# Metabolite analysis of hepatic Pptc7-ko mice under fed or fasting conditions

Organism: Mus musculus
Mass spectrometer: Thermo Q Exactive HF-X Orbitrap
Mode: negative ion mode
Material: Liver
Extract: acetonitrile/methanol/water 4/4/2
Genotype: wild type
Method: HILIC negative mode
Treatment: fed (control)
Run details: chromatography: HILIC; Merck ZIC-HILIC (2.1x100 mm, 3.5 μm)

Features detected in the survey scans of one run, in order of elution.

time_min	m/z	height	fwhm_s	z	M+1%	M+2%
10.87	183.970	8.8e5	6	-	-	-
10.87	564.173	7.3e5	4	-	-	-
10.88	168.027	4.2e6	6	-	-	-
10.88	228.048	1.7e6	6	-	-	-
10.88	242.047	1.1e6	4	-	-	-
10.88	85.028	8.3e5	9	-	-	-
10.89	254.991	4.5e6	3	1	6	-
10.89	268.049	3.0e6	5	1	13	-
10.89	613.140	1.9e6	4	1	23	-
10.89	809.155	1.1e6	3	-	-	-
10.89	145.613	8.7e5	5	-	-	-
10.89	146.480	8.2e5	4	-	-	-
10.89	301.065	6.7e5	3	-	-	-
10.90	406.092	1.5e6	2	-	-	-
10.90	114.019	1.4e6	5	-	-	-
10.90	563.124	9.9e5	2	-	-	-
10.90	177.040	8.7e5	6	-	-	-
10.90	408.011	8.6e5	3	-	-	-
10.90	624.565	8.6e5	3	-	-	-
10.90	562.035	8.3e5	5	-	-	-
10.90	116.982	5.9e5	7	-	-	-
10.91	71.013	2.8e6	8	-	-	-
10.91	135.029	2.8e6	7	1	6	-
10.91	96.975	1.8e6	12	-	-	-
10.91	662.603	1.6e6	3	-	-	-
10.91	229.534	1.5e6	3	-	-	-
10.91	446.036	8.8e5	2	-	-	-
10.91	836.067	8.8e5	3	1	42	-
10.91	135.013	5.9e5	5	-	-	-
10.92	195.050	5.0e6	10	-	-	-
10.92	132.914	3.3e6	6	-	-	-
10.92	133.114	1.3e6	6	-	-	-
10.92	209.030	1.2e6	6	-	-	-
10.92	78.958	9.8e5	2	-	-	-
10.93	349.044	1.6e6	4	1	14	-
10.93	274.104	1.3e6	4	-	-	-
10.93	380.102	1.3e6	4	-	-	-
10.93	187.072	7.2e5	6	-	-	-
10.94	254.981	2.4e6	4	-	-	-
10.95	165.040	1.4e6	7	-	-	-
10.95	88.987	8.4e5	7	-	-	-
10.95	96.968	7.1e5	4	-	-	-
10.96	258.038	5.0e6	4	1	5	-
10.96	428.058	4.2e6	4	1	14	-
10.96	445.981	3.3e6	4	1	23	-
10.96	78.958	2.0e6	3	-	-	-
10.96	345.639	2.0e6	5	-	-	-
10.96	753.086	1.7e6	3	1	28	-
10.96	350.091	1.4e6	4	-	-	-
10.96	171.006	1.2e6	4	-	-	-
10.96	653.139	1.1e6	4	1	22	-
10.96	346.466	9.4e5	5	-	-	-
10.96	346.480	9.0e5	4	-	-	-
10.96	523.958	6.7e5	4	-	-	-
10.96	480.077	6.1e5	3	-	-	-
10.96	175.035	4.1e6	3	-	-	-
10.96	665.068	4.1e6	3	1	19	8
10.96	191.019	3.1e6	8	-	-	-
10.96	554.136	2.9e6	3	1	24	-
10.96	520.021	2.7e6	3	1	27	-
10.96	134.046	2.1e6	7	-	-	-
10.96	579.988	1.7e6	4	1	26	19
10.96	357.104	1.5e6	4	-	-	-
10.96	368.038	1.0e6	4	-	-	-
10.96	715.100	9.2e5	3	-	-	-
10.96	76.969	8.7e5	10	-	-	-
10.96	528.007	6.7e5	3	-	-	-
10.96	341.091	5.9e5	3	-	-	-
10.97	351.097	4.5e6	4	1	14	4
10.97	124.006	3.1e6	23	-	-	-
10.97	621.038	1.8e6	3	-	-	-
10.97	597.998	1.4e6	4	1	36	-
10.97	419.013	1.1e6	4	2	48	-
10.97	310.015	9.4e5	3	-	-	-
10.97	687.050	7.6e5	3	-	-	-
10.97	336.075	6.5e5	3	-	-	-
10.98	120.970	2.0e6	3	-	-	-
10.98	133.111	1.9e6	12	-	-	-
10.98	343.021	1.3e6	4	-	-	-
10.98	675.975	8.0e5	5	-	-	-
10.98	321.130	7.6e5	5	-	-	-
10.99	173.056	1.7e6	6	-	-	-
10.99	458.002	9.8e5	3	2	39	-
11.00	210.931	2.9e6	4	-	-	-
11.00	146.965	1.9e6	4	-	-	-
11.00	286.912	1.7e6	2	-	-	-
11.00	236.953	1.2e6	3	-	-	-
11.00	314.929	9.8e5	4	-	-	-
11.00	237.950	9.6e5	3	-	-	-
11.00	288.909	8.6e5	2	-	-	-
11.00	474.842	7.0e5	4	1	38	-
11.00	315.927	5.9e5	3	-	-	-
11.01	430.835	1.9e6	3	1	25	21
11.01	114.935	1.2e6	10	-	-	-
11.01	313.115	1.2e6	4	-	-	-
11.01	396.865	9.3e5	4	1	40	-
11.01	209.934	8.6e5	4	-	-	-
11.01	412.825	8.2e5	3	1	22	-
11.01	328.058	7.7e5	10	-	-	-
11.01	508.812	7.6e5	4	-	-	-
11.02	272.883	5.3e6	6	-	-	-
11.02	174.051	3.2e6	4	-	-	-
11.02	71.013	2.2e6	15	-	-	-
11.02	273.883	1.1e6	3	-	-	-
11.02	373.100	7.4e5	2	-	-	-
11.03	195.905	5.2e6	5	1	9	5
11.03	236.987	4.2e6	5	-	-	-
11.03	311.901	2.8e6	6	-	-	-
11.03	134.894	2.3e6	7	-	-	-
11.03	196.903	1.8e6	5	-	-	-
11.03	294.888	1.8e6	6	-	-	-
11.03	192.911	1.7e6	5	-	-	-
11.03	312.898	1.7e6	6	1	15	-
11.03	314.965	1.3e6	3	-	-	-
11.03	235.991	1.2e6	3	-	-	-
11.03	343.091	9.3e5	4	-	-	-
11.03	264.109	7.9e5	5	-	-	-
11.03	136.891	7.9e5	6	-	-	-
11.04	348.902	4.5e6	5	1	19	16
11.04	293.891	2.5e6	7	-	-	-
11.04	423.065	1.7e6	4	2	32	-
11.04	293.945	1.3e6	5	-	-	-
11.04	426.879	9.7e5	5	-	-	-
11.04	334.863	9.4e5	4	-	-	-
11.04	274.880	8.9e5	6	-	-	-
11.04	294.942	8.8e5	6	-	-	-
11.04	601.129	8.6e5	4	-	-	-
11.04	158.938	8.3e5	10	-	-	-
11.04	96.909	7.4e5	3	-	-	-
11.04	97.193	6.7e5	3	-	-	-
11.04	338.895	6.3e5	9	-	-	-
11.04	412.840	6.2e5	3	-	-	-
11.05	234.921	5.0e6	6	-	-	-
11.05	97.958	4.3e6	3	-	-	-
11.05	116.071	2.3e6	2	-	-	-
11.05	272.922	1.6e6	4	-	-	-
11.05	402.082	8.7e5	3	-	-	-
11.05	651.116	7.4e5	3	-	-	-
11.05	406.001	6.5e5	5	-	-	-
11.05	295.049	5.8e5	4	-	-	-
11.06	178.962	2.7e6	4	-	-	-
11.06	430.077	2.5e6	3	-	-	-
11.06	322.044	1.6e6	4	-	-	-
11.06	152.001	1.3e6	4	-	-	-
11.06	218.944	9.7e5	3	-	-	-
11.06	310.956	9.5e5	5	-	-	-
11.06	276.931	9.1e5	21	-	-	-
11.06	196.885	8.4e5	3	-	-	-
11.06	365.051	7.8e5	12	-	-	-
11.06	444.023	7.7e5	3	-	-	-
11.06	258.921	6.8e5	15	-	-	-
11.07	330.892	5.6e6	4	1	15	13
11.07	79.956	3.9e6	4	-	-	-
11.07	280.011	2.9e6	3	-	-	-
11.07	216.909	2.8e6	3	-	-	-
11.07	156.926	2.6e6	3	-	-	-
11.07	271.925	1.6e6	4	1	22	-
11.07	536.069	1.4e6	3	-	-	-
11.07	415.066	1.2e6	2	-	-	-
11.07	408.869	1.0e6	4	-	-	-
11.07	76.969	9.9e5	20	-	-	-
11.07	297.065	8.8e5	6	-	-	-
11.07	196.923	8.6e5	2	-	-	-
11.07	202.017	6.2e5	4	-	-	-
11.07	220.028	6.1e5	5	-	-	-
11.08	129.018	2.7e6	4	-	-	-
11.08	332.110	2.2e6	4	1	15	-
11.08	85.028	1.4e6	3	-	-	-
11.08	214.048	1.4e6	4	-	-	-
11.08	155.065	8.0e5	12	-	-	-
11.08	259.987	7.1e5	5	-	-	-
11.08	137.986	6.8e5	7	-	-	-
11.08	339.075	6.1e5	6	-	-	-
11.09	317.099	2.5e6	3	1	11	-
11.09	351.104	1.0e6	3	-	-	-
11.09	269.033	9.5e5	8	-	-	-
11.09	283.049	7.4e5	3	-	-	-
11.09	298.069	5.9e5	3	-	-	-
11.10	131.082	4.6e6	4	1	5	-
11.10	334.026	2.8e6	4	-	-	-
11.10	157.013	2.7e6	4	1	7	-
11.10	303.083	1.7e6	4	-	-	-
11.10	89.043	6.2e5	5	-	-	-
11.11	182.043	5.3e6	4	1	6	-
11.11	313.931	2.1e6	2	-	-	-
11.11	412.004	1.9e6	3	-	-	-
11.11	210.931	1.4e6	7	-	-	-
11.11	98.060	1.2e6	4	-	-	-
11.11	236.953	8.8e5	3	-	-	-
11.11	161.058	8.5e5	4	-	-	-
11.11	274.104	8.3e5	5	-	-	-
11.11	557.080	7.3e5	4	-	-	-
11.11	363.098	6.9e5	5	-	-	-
11.12	271.057	3.9e6	5	-	-	-
11.12	506.079	7.6e5	3	-	-	-
11.12	225.049	7.5e5	5	-	-	-
11.13	185.056	4.5e6	5	1	7	-
11.13	141.066	9.9e5	4	-	-	-
11.13	280.023	8.3e5	5	-	-	-
11.13	243.027	8.2e5	5	-	-	-
